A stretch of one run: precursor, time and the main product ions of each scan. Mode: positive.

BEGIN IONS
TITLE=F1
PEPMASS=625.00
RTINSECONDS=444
222.1282 336
268.2062 330
274.2539 263
280.2066 296
282.2221 247
284.2375 305
286.2534 999
298.2539 797
300.2692 489
423.3627 410
441.3737 423
505.3347 604
511.1581 459
560.2476 237
END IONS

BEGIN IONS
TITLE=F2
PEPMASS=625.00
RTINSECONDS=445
222.1287 367
268.2065 326
274.2543 251
280.2068 268
282.2219 226
284.2376 306
286.2538 999
298.2535 771
300.2689 542
423.3623 376
441.3731 393
505.3349 550
511.1585 698
560.2474 215
END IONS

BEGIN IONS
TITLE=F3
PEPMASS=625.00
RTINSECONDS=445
222.1285 362
268.2059 300
280.2064 279
282.2224 228
284.2377 300
286.2536 980
288.2695 256
298.2536 785
300.2690 653
423.3625 299
441.3732 293
505.3350 433
511.1583 999
512.1619 258
END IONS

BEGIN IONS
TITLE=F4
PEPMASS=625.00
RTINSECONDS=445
222.1281 248
268.2068 267
274.2536 194
280.2066 239
282.2227 215
284.2374 251
286.2536 917
287.2564 187
288.2686 260
298.2536 699
300.2689 675
505.3355 340
511.1586 999
512.1619 262
END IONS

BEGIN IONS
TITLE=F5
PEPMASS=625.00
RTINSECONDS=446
207.0657 198
256.2069 236
268.2064 267
274.2536 221
280.2062 215
282.2220 222
284.2378 279
286.2534 954
288.2682 273
298.2534 737
300.2690 718
505.3343 290
511.1584 999
512.1618 257
END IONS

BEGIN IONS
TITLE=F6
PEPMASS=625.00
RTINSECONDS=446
256.2065 280
268.2067 262
274.2539 249
280.2069 226
282.2224 212
284.2376 291
286.2538 999
287.2572 210
288.2686 281
298.2540 756
300.2689 640
505.3348 239
511.1588 878
512.1616 211
END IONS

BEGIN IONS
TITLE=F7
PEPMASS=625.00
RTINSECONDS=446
135.0805 263
256.2069 280
268.2059 235
274.2534 264
280.2061 269
282.2216 236
284.2372 300
286.2532 999
287.2570 221
288.2683 306
298.2533 789
300.2685 628
312.2691 210
511.1579 702
END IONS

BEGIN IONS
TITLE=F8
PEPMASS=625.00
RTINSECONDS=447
135.0809 374
256.2065 220
268.2067 228
270.2221 219
274.2538 267
280.2065 263
282.2220 220
284.2380 302
286.2536 999
288.2692 373
298.2538 747
300.2690 605
429.1893 223
511.1581 567
END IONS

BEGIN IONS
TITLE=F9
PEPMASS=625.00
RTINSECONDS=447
135.0809 485
252.1751 300
268.2067 283
270.2220 292
274.2536 252
280.2064 287
282.2215 251
284.2374 322
286.2533 999
288.2682 456
298.2534 830
300.2690 715
312.2693 256
511.1588 602
END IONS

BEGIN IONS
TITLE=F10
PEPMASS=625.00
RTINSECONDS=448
135.0811 422
252.1747 393
268.2063 290
270.2220 309
274.2534 243
280.2065 294
282.2219 264
284.2380 352
286.2534 999
288.2689 485
298.2536 854
300.2690 755
312.2688 268
511.1580 584
END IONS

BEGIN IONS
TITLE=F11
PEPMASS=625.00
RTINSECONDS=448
135.0811 336
252.1757 455
268.2063 335
270.2224 334
274.2536 235
280.2068 308
282.2217 266
284.2379 365
286.2539 999
288.2685 491
298.2535 902
300.2692 915
312.2696 269
511.1584 593
END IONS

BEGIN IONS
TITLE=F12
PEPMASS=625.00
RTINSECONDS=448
135.0809 268
252.1748 370
268.2060 383
270.2218 307
280.2066 282
282.2216 290
284.2374 356
286.2532 999
288.2685 445
298.2530 887
300.2687 955
312.2686 265
331.1883 303
511.1579 449
END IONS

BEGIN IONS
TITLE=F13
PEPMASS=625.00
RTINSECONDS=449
135.0804 248
252.1747 260
268.2060 371
270.2222 249
280.2063 293
282.2216 278
284.2377 370
286.2534 985
288.2690 455
298.2536 884
300.2691 999
312.2681 249
331.1885 294
511.1585 284
END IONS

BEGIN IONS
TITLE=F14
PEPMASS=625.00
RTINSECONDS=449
256.2063 269
268.2063 349
274.2539 201
280.2066 276
282.2220 291
284.2374 326
286.2535 872
288.2688 464
298.2534 806
300.2691 999
301.2723 204
312.2686 277
331.1895 213
373.1429 223
END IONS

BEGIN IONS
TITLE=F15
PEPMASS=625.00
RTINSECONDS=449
254.1903 226
256.2060 280
268.2061 303
274.2531 193
280.2059 278
282.2217 303
284.2372 326
286.2532 869
288.2690 465
296.2377 195
298.2531 751
300.2688 999
301.2715 223
312.2685 260
END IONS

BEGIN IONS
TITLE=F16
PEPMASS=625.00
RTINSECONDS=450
254.1905 215
256.2063 262
268.2066 373
280.2067 272
282.2224 304
284.2373 292
286.2534 871
288.2686 413
296.2382 198
298.2534 745
300.2691 999
301.2726 207
312.2693 286
556.2405 386
END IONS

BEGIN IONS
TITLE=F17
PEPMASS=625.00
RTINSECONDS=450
247.1084 281
254.1900 245
268.2059 441
280.2060 288
282.2222 309
284.2377 326
286.2532 981
288.2686 414
298.2530 840
300.2686 999
312.2690 326
428.1815 244
556.2400 972
557.2442 306
END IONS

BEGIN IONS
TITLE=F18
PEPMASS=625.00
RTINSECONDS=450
135.0807 209
247.1078 193
268.2061 361
274.1188 200
280.2064 207
282.2214 216
284.2374 230
286.2535 667
288.2681 278
298.2531 565
300.2687 663
312.2692 248
556.2407 999
557.2436 297
END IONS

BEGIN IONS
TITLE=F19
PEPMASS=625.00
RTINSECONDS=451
135.0809 383
268.2063 444
274.1197 207
280.2067 222
282.2218 227
284.2372 220
286.2535 661
288.2685 312
296.2379 201
298.2537 623
300.2688 745
312.2690 274
556.2407 999
557.2444 333
END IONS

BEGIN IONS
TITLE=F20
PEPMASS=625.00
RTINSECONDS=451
135.0806 652
256.2059 251
268.2060 527
280.2056 297
282.2217 302
284.2368 283
286.2527 761
288.2687 422
298.2531 739
300.2686 999
312.2686 353
328.1521 343
556.2395 846
557.2427 250
END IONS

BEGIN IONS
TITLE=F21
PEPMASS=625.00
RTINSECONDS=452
135.0811 601
256.2071 264
268.2063 445
280.2068 259
282.2219 272
284.2374 268
286.2532 690
288.2692 337
298.2534 663
300.2691 999
301.2723 232
312.2688 316
328.1531 350
556.2408 388
END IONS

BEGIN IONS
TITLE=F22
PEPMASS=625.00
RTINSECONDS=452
135.0809 446
256.2061 274
268.2060 360
270.2217 216
280.2061 244
282.2220 248
284.2370 244
286.2535 675
288.2689 313
298.2534 606
300.2692 999
312.2693 312
328.1526 256
435.2715 251
END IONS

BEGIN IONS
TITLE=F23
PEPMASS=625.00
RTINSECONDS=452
135.0808 320
256.2063 262
268.2062 283
270.2216 214
280.2060 247
282.2222 260
284.2376 243
286.2534 664
288.2683 327
298.2532 637
300.2690 999
301.2721 217
312.2689 363
435.2718 249
END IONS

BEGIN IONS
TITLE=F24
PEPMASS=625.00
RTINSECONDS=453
135.0809 197
256.2065 233
268.2060 265
270.2220 205
280.2054 231
282.2218 264
284.2377 239
286.2534 629
288.2689 451
298.2529 586
300.2692 999
301.2719 215
312.2691 423
435.2711 179
END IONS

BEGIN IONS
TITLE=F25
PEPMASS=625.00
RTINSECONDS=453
256.2062 151
268.2062 244
270.2216 163
272.2375 148
280.2065 227
282.2219 253
284.2371 218
286.2532 575
288.2689 642
296.2373 151
298.2537 553
300.2689 999
301.2722 212
312.2688 460
END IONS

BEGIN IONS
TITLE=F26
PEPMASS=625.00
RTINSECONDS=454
268.2071 233
270.2222 165
280.2068 215
282.2224 260
284.2380 236
286.2537 528
288.2693 689
296.2380 167
298.2537 546
300.2693 999
301.2725 204
310.2538 146
312.2690 433
466.2786 214
END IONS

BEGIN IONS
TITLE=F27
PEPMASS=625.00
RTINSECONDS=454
268.2058 216
270.2219 164
280.2060 213
282.2225 245
284.2371 238
286.2536 484
288.2693 590
296.2382 144
298.2535 503
300.2693 999
301.2729 200
310.2532 142
312.2691 389
466.2783 245
END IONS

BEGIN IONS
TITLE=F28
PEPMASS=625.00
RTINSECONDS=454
268.2069 244
270.2224 183
280.2068 240
282.2219 254
284.2375 214
286.2533 526
288.2689 492
296.2377 161
298.2538 529
300.2693 999
301.2726 218
312.2693 407
466.2784 230
597.3624 167
END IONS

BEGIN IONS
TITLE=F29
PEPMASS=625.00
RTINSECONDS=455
236.1436 200
268.2062 222
270.2223 165
280.2065 192
282.2222 210
284.2378 188
286.2536 419
288.2690 373
296.2379 142
298.2533 444
300.2693 999
301.2727 223
312.2691 409
597.3628 167
END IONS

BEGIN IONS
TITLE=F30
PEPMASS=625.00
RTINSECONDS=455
236.1440 249
268.2065 222
280.2066 163
282.2222 165
284.2376 156
286.2536 350
288.2693 312
298.2540 377
300.2694 999
301.2720 215
302.2838 164
312.2697 491
339.1217 158
405.2620 216
END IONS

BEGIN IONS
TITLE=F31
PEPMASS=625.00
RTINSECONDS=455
236.1445 303
268.2066 199
282.2223 165
284.2384 152
286.2537 314
288.2691 292
298.2538 339
300.2692 999
301.2726 220
302.2841 261
312.2695 511
339.1216 143
405.2617 334
437.3418 147
END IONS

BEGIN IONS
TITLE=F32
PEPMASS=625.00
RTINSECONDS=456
236.1438 330
268.2067 225
280.2068 155
282.2220 170
284.2374 165
286.2539 328
288.2694 318
298.2538 383
300.2692 999
301.2728 224
302.2843 330
312.2692 592
405.2616 385
437.3419 158
END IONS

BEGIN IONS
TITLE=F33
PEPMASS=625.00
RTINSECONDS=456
236.1441 350
256.2059 218
268.2067 268
280.2065 193
282.2218 188
284.2376 194
286.2537 387
288.2691 323
298.2532 399
300.2693 999
301.2723 207
302.2835 299
312.2691 615
405.2614 339
END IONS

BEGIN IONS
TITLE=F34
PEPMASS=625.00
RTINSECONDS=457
236.1436 263
256.2069 301
268.2063 316
280.2064 209
282.2223 197
284.2373 213
286.2533 415
288.2686 329
298.2536 461
300.2690 999
301.2723 206
302.2842 222
312.2690 711
405.2605 192
END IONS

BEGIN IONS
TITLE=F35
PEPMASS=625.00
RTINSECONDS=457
236.1434 186
256.2068 347
268.2065 346
280.2066 219
282.2219 234
284.2376 244
286.2537 446
288.2691 358
298.2534 470
300.2694 999
301.2723 212
312.2693 792
313.2724 189
439.3577 507
END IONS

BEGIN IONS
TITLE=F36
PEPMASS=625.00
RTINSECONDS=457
256.2063 132
268.2065 157
286.2537 187
288.2688 154
298.2533 216
300.2692 470
312.2689 336
421.3473 367
439.3572 999
440.3610 318
490.2328 150
565.3458 344
597.3778 338
615.3891 135
END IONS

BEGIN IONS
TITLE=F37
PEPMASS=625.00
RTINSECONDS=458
286.2533 84
298.2530 95
300.2692 201
312.2686 127
421.3472 369
422.3506 118
439.3574 999
440.3610 316
490.2332 92
565.3461 600
566.3495 182
597.3785 324
598.3821 122
615.3899 147
END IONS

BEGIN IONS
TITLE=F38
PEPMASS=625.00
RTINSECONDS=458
300.2688 148
312.2690 86
421.3466 374
422.3501 115
439.3574 999
440.3606 317
457.3682 67
490.2327 69
505.3253 67
565.3464 819
566.3492 239
597.3784 324
598.3823 121
615.3895 141
END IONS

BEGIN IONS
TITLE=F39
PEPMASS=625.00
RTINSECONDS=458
300.2690 141
312.2687 72
421.3467 362
422.3499 114
439.3574 999
440.3607 314
457.3678 74
505.3252 70
565.3463 876
566.3494 262
597.3786 328
598.3823 124
611.3049 68
615.3901 151
END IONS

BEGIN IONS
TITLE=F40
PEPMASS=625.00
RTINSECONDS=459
300.2691 168
312.2690 85
405.2613 105
421.3471 365
422.3505 109
439.3575 999
440.3612 314
490.2327 72
565.3464 834
566.3492 242
597.3788 333
598.3824 116
611.3049 92
615.3896 141
END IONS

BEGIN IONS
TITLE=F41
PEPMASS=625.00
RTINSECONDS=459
266.1914 126
300.2691 262
312.2692 124
405.2614 174
421.3464 357
422.3501 111
439.3575 999
440.3610 306
565.3462 668
566.3493 196
597.3786 326
598.3824 117
611.3046 118
615.3890 144
END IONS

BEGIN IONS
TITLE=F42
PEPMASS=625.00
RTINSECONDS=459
266.1911 234
288.2694 156
298.2538 169
300.2693 501
312.2692 222
405.2612 258
421.3470 359
439.3577 999
440.3612 303
490.2329 139
565.3467 464
597.3785 326
611.3047 149
615.3903 144
END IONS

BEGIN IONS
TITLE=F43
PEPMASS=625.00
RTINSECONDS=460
266.1911 399
268.2062 218
286.2533 259
288.2689 298
298.2538 309
300.2694 999
301.2715 215
312.2690 424
405.2614 306
421.3473 322
439.3572 851
440.3607 256
565.3456 261
597.3784 282
END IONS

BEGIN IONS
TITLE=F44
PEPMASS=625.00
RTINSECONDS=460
266.1910 331
268.2065 266
280.2071 195
282.2224 191
286.2537 261
288.2691 309
298.2537 328
300.2694 999
301.2728 211
302.2839 179
312.2691 448
314.2843 254
397.1842 187
439.3576 335
END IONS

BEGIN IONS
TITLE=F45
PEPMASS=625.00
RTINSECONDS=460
266.1909 294
268.2068 329
280.2069 207
282.2224 200
284.2373 166
286.2536 281
288.2696 363
298.2539 355
300.2694 999
301.2726 229
302.2844 168
312.2691 474
314.2846 427
397.1844 237
END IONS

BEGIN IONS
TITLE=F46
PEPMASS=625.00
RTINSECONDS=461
250.1601 174
266.1909 252
268.2065 377
280.2067 210
282.2223 217
284.2378 173
286.2539 293
288.2696 379
298.2537 380
300.2693 999
301.2724 213
312.2695 482
314.2849 550
397.1844 283
END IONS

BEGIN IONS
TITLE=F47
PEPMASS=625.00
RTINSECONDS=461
266.1911 249
268.2065 356
280.2071 198
282.2222 213
284.2384 198
286.2536 278
288.2699 371
298.2534 362
300.2694 999
301.2728 196
312.2694 487
314.2847 516
397.1842 300
399.1992 348
END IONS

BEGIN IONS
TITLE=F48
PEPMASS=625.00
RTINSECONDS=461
266.1911 236
268.2066 371
282.2219 221
286.2540 286
288.2693 357
298.2537 384
300.2694 999
301.2731 224
312.2694 487
314.2844 383
329.1375 268
375.2256 253
397.1851 309
399.1994 800
END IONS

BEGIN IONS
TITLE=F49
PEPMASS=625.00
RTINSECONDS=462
266.1913 159
268.2065 234
286.2537 172
288.2697 223
298.2540 237
300.2694 632
301.2732 140
312.2693 307
314.2849 184
329.1370 613
375.2256 157
397.1841 167
399.1997 999
400.2032 202
END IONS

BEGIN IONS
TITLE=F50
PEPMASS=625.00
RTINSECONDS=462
105.0340 201
266.1912 105
268.2067 152
286.2534 128
288.2690 150
298.2537 160
300.2694 439
301.2730 94
312.2693 223
314.2850 112
329.1369 999
330.1405 183
399.1997 970
400.2033 180
END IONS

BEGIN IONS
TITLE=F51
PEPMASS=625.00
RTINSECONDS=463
105.0340 242
268.2068 80
286.2535 78
288.2692 106
298.2536 100
300.2691 284
302.2844 91
312.2691 142
314.2850 103
323.1473 155
329.1371 999
330.1400 195
399.1995 624
400.2034 118
END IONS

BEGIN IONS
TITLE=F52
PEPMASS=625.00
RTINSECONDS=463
77.0390 81
105.0341 264
203.0823 88
227.0642 83
288.2688 89
300.2694 242
302.2844 106
312.2690 113
314.2850 120
323.1472 297
329.1370 999
330.1400 213
399.1997 409
615.2798 159
END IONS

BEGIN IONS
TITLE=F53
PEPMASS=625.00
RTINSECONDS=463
105.0340 276
146.0606 143
203.0823 237
300.2693 234
302.2844 114
312.2692 118
314.2847 141
323.1472 505
329.1372 999
330.1398 211
399.1996 269
593.2980 122
615.2795 424
616.2830 149
END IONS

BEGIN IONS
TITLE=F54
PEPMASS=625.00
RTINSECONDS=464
105.0340 263
146.0607 255
203.0825 428
210.1493 154
300.2695 244
312.2692 126
314.2850 165
323.1473 723
329.1369 999
330.1397 193
399.2000 190
593.2984 243
615.2796 729
616.2830 262
END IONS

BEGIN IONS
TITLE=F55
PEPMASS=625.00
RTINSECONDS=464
105.0340 249
146.0607 328
203.0822 564
210.1495 200
300.2697 283
314.2846 159
323.1473 908
329.1368 946
330.1405 172
384.1555 161
399.1992 223
593.2980 320
615.2795 999
616.2830 345
END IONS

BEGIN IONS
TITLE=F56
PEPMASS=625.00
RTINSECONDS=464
105.0342 233
146.0607 328
203.0825 554
210.1494 200
300.2696 320
312.2695 183
323.1476 999
324.1510 163
329.1371 839
384.1564 160
399.1998 371
593.2979 313
615.2797 993
616.2831 350
END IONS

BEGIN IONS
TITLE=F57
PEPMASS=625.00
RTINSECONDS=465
105.0341 209
146.0605 257
203.0823 458
210.1491 158
300.2692 410
312.2693 252
314.2844 134
323.1472 999
324.1507 152
329.1367 737
399.1997 639
593.2982 254
615.2796 858
616.2831 302
END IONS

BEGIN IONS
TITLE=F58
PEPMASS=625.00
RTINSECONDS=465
105.0339 175
146.0608 190
203.0821 330
268.2064 190
288.2692 188
298.2532 183
300.2693 596
312.2691 388
314.2845 186
323.1472 864
329.1369 641
399.1995 999
615.2797 651
616.2837 227
END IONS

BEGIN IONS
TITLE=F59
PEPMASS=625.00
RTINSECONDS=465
268.2066 214
282.2220 173
286.2538 180
288.2694 225
298.2537 205
300.2694 676
302.2920 276
312.2693 476
314.2847 191
323.1472 463
329.1367 357
399.1995 999
400.2032 175
615.2806 301
END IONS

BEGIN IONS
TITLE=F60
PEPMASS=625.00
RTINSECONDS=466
268.2066 293
282.2227 250
286.2543 265
288.2692 326
298.2538 320
300.2697 986
301.2728 209
302.2998 719
312.2694 694
313.1422 290
314.2851 309
323.1474 287
329.1375 216
399.2000 999
END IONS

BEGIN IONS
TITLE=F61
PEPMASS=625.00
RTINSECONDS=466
268.2065 265
282.2221 204
284.2375 210
286.2533 254
288.2695 320
298.2536 306
300.2693 999
301.2730 217
302.3027 951
312.2692 676
313.1419 335
314.2841 305
399.1999 693
524.1898 207
END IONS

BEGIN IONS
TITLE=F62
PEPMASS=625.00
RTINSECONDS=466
268.2070 274
284.2383 221
286.2541 253
288.2694 322
298.2544 332
300.2697 999
301.2730 207
302.3033 933
312.2695 630
313.1422 363
314.2850 335
327.1426 204
399.2001 509
524.1902 230
END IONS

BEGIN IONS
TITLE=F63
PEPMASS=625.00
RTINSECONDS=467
268.2067 240
280.2070 214
284.2379 199
286.2538 252
288.2693 328
298.2536 292
300.2692 999
301.2725 207
302.3020 694
312.2693 608
313.1418 342
314.2846 312
323.1472 271
399.1997 386
END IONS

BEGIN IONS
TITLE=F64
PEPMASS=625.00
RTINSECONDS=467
268.2072 248
280.2072 212
284.2379 209
286.2532 239
288.2691 322
298.2540 303
300.2694 999
301.2723 213
302.3007 425
312.2692 636
313.1421 296
314.2840 292
323.1477 554
399.1998 328
END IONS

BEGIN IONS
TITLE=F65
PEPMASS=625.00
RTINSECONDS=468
268.2066 274
284.2377 224
286.2529 224
288.2692 327
298.2538 306
300.2690 999
301.2725 225
312.2691 636
313.1423 217
314.2848 309
323.1474 939
327.1424 232
329.1370 362
399.1998 338
END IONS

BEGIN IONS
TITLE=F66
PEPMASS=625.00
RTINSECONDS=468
258.2802 268
268.2064 241
286.2532 192
288.2694 293
298.2527 228
300.2692 836
312.2691 558
314.2842 255
323.1471 999
327.1419 218
329.1371 543
396.1567 256
399.1996 315
576.4348 192
END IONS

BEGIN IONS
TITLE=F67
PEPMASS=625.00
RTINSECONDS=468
258.2799 248
268.2073 230
288.2691 274
298.2531 227
300.2696 834
301.2725 183
302.2853 201
312.2693 555
314.2844 272
323.1474 999
327.1424 203
329.1371 779
396.1559 251
399.1997 318
END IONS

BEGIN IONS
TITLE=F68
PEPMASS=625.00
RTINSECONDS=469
268.2063 231
280.2069 200
288.2693 310
298.2545 287
300.2692 904
302.2860 286
312.2693 609
314.2848 334
323.1474 888
327.1422 217
329.1370 999
387.1599 202
396.1561 261
399.1999 362
END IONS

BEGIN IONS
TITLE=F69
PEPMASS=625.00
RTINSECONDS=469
268.2068 217
280.2065 219
284.2379 210
286.2536 204
288.2689 306
298.2535 293
300.2691 999
302.2848 357
312.2692 635
314.2839 437
323.1470 584
329.1366 867
396.1554 209
399.1994 297
END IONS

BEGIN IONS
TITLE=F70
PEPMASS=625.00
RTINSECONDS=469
268.2056 221
280.2063 237
284.2370 210
286.2532 213
288.2686 318
289.1151 305
298.2534 303
300.2691 999
302.2845 431
312.2690 646
314.2844 619
323.1470 339
329.1366 596
399.1998 213
END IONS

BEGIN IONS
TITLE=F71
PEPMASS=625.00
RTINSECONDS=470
146.0609 240
233.0934 249
268.2064 224
280.2072 240
284.2381 239
288.2693 308
289.1151 395
298.2530 293
300.2695 999
302.2852 491
312.2694 729
314.2849 801
329.1367 296
414.1665 290
END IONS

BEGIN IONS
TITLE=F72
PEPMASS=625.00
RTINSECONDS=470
146.0604 241
233.0923 248
268.2066 240
284.2372 271
286.2532 257
288.2686 369
289.1155 501
295.1317 247
298.2531 319
300.2686 999
302.2844 533
312.2690 788
314.2841 875
414.1667 297
END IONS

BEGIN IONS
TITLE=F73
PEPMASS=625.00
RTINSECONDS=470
266.1908 233
268.2057 248
282.2227 217
284.2380 270
286.2531 223
288.2693 350
289.1154 491
295.1322 255
298.2536 335
300.2695 999
301.2728 221
302.2849 529
312.2693 788
314.2845 809
END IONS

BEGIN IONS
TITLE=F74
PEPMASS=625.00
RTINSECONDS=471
268.2058 275
282.2215 245
284.2373 280
286.2537 267
288.2693 417
289.1150 442
294.2223 219
295.1326 240
298.2530 333
300.2689 999
302.2851 489
312.2693 859
314.2845 803
597.3253 287
END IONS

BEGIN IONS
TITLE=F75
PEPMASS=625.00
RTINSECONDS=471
268.2066 294
282.2225 260
284.2382 277
286.2532 241
288.2689 382
289.1152 407
298.2533 328
300.2692 999
302.2848 485
312.2690 899
314.2844 773
329.1370 376
597.3249 294
609.1573 280
END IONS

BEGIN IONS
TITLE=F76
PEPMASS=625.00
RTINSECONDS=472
268.2064 325
282.2225 273
284.2379 291
286.2536 245
288.2692 346
289.1160 346
298.2530 322
300.2690 999
302.2848 558
312.2692 814
314.2845 788
329.1367 772
597.3259 236
609.1583 337
END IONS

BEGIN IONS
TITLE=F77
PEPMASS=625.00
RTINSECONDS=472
155.0855 227
268.2061 266
282.2220 200
284.2369 247
286.2531 192
288.2693 297
289.1154 219
298.2527 257
300.2688 848
302.2849 488
312.2687 675
314.2845 654
329.1363 999
609.1578 373
END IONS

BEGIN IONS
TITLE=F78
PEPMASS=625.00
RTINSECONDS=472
155.0857 234
268.2063 235
284.2382 208
288.2690 258
294.2213 206
298.2536 244
300.2692 746
302.2846 430
312.2688 570
314.2845 644
323.1472 267
329.1368 999
399.1987 289
609.1584 381
END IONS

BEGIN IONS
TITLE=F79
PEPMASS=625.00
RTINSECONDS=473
268.2067 296
284.2380 261
288.2687 329
294.2209 272
298.2536 293
300.2693 930
302.2847 468
312.2690 754
314.2849 882
323.1472 598
329.1366 999
399.1995 619
409.1835 284
609.1588 530
END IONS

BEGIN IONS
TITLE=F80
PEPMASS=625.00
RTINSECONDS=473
268.2063 306
288.2692 343
294.2210 281
298.2535 292
300.2697 990
302.2847 422
312.2692 746
314.2848 933
323.1467 892
329.1364 679
399.1996 847
409.1838 999
410.1846 263
609.1586 703
END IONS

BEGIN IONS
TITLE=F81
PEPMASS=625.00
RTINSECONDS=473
268.2067 111
288.2692 124
294.2203 101
298.2534 111
300.2698 363
302.2839 146
312.2694 272
314.2847 341
323.1470 343
329.1372 129
399.1996 296
409.1838 999
410.1865 214
609.1584 307
END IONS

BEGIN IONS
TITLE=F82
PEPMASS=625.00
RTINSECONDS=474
203.1071 93
263.1288 58
268.2065 58
298.2530 58
300.2696 190
302.2843 69
312.2692 134
314.2846 168
323.1473 142
399.1993 112
409.1837 999
410.1866 211
563.3764 58
609.1576 175
END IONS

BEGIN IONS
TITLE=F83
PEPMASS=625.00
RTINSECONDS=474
175.1125 50
203.1067 104
263.1287 66
288.2690 44
298.2538 41
300.2694 135
302.2843 52
312.2694 96
314.2849 120
323.1474 68
409.1839 999
410.1866 226
563.3771 50
609.1588 127
END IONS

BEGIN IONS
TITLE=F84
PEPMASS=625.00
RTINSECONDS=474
175.1124 47
203.1068 103
236.1432 44
263.1288 67
288.2692 41
298.2535 43
300.2690 131
302.2840 52
312.2685 89
314.2844 107
409.1836 999
410.1860 239
563.3770 58
609.1577 112
END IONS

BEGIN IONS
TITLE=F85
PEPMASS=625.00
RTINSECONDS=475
203.1072 96
236.1439 56
263.1290 66
284.2379 46
288.2697 50
298.2538 46
300.2690 137
302.2843 59
312.2694 95
314.2847 118
409.1839 999
410.1848 243
563.3765 76
609.1583 116
END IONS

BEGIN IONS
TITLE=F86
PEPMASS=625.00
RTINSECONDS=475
203.1070 93
236.1437 72
247.1092 82
263.1290 67
284.2369 64
298.2536 63
300.2692 195
302.2845 93
312.2693 134
314.2844 174
409.1837 999
410.1828 276
563.3767 125
609.1582 149
END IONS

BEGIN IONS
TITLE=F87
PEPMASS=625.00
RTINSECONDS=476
146.0609 134
203.1071 91
247.1086 307
288.2693 92
298.2543 93
300.2694 263
302.2843 152
312.2692 182
314.2849 259
409.1840 999
410.1820 320
428.1826 267
563.3773 217
609.1592 198
END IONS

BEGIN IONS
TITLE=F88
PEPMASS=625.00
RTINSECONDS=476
146.0604 204
203.1068 110
224.1643 76
247.1081 469
300.2690 209
302.2844 164
312.2689 159
314.2847 231
409.1835 999
410.1819 311
428.1819 471
429.1850 108
563.3764 203
609.1573 141
END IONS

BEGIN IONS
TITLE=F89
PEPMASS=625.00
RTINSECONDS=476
146.0605 167
203.1072 115
247.1084 386
263.1281 70
300.2691 122
302.2849 125
312.2693 94
314.2845 153
409.1839 999
410.1842 259
428.1822 378
429.1861 89
563.3771 144
609.1591 68
END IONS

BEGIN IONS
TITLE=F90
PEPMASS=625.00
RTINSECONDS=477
146.0608 108
175.1122 63
203.1072 117
247.1085 260
263.1277 70
300.2694 94
302.2850 95
312.2692 71
314.2846 115
409.1839 999
410.1851 245
428.1822 262
429.1860 60
563.3770 117
END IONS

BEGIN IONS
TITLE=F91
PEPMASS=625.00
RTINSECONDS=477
146.0607 68
175.1124 66
203.1070 127
247.1082 156
263.1283 65
300.2690 81
302.2847 68
312.2692 66
314.2847 105
409.1840 999
410.1860 233
411.1898 45
428.1819 156
563.3766 112
END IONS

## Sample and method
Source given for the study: cover crops
Setting: hydroponic
Material: root exudate
Method: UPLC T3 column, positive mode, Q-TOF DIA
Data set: CoverCrop RootExudates LCMS/MS DIA
